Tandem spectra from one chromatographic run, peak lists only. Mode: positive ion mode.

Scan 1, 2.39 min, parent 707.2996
strong (>30%): 301.150 207.112 226.118
medium (5-30%): 284.122 707.299 302.151 198.123 407.157 644.006 235.107 186.086 632.270 204.097 120.081

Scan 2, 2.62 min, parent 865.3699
strong (>30%): 459.220 865.371 226.118
medium (5-30%): 460.221 632.265 407.158 776.321 442.193 283.141 574.247 689.288 631.266 198.125 370.171

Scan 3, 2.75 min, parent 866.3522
strong (>30%): 460.204 866.358
medium (5-30%): 461.209 227.103 633.252 407.156 207.114 442.193 284.125 199.107 777.310 235.110 543.205 575.235

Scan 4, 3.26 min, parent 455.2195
strong (>30%): 120.081 244.092 315.130
medium (5-30%): 133.059 207.112 121.084 216.098 227.068 245.098 143.119 274.138 223.107 298.098 316.132

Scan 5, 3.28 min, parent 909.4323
strong (>30%): 315.130 414.198 483.220 244.092 582.286
medium (5-30%): 501.233 484.218 600.299 583.291 909.431 687.326 316.135 310.137 245.096

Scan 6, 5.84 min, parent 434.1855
strong (>30%): 119.085 135.082
medium (5-30%): 107.087 303.120

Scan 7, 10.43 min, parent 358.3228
strong (>30%): 219.175
medium (5-30%): 343.301 203.143 273.219 220.177 205.161 217.154
weak (<5%): 115.965

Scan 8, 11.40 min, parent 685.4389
strong (>30%): 685.436
weak (<5%): 685.335

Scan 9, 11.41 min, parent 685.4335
strong (>30%): 685.437
weak (<5%): 190.898

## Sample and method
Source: Mus musculus
Instrument: impact
Preparation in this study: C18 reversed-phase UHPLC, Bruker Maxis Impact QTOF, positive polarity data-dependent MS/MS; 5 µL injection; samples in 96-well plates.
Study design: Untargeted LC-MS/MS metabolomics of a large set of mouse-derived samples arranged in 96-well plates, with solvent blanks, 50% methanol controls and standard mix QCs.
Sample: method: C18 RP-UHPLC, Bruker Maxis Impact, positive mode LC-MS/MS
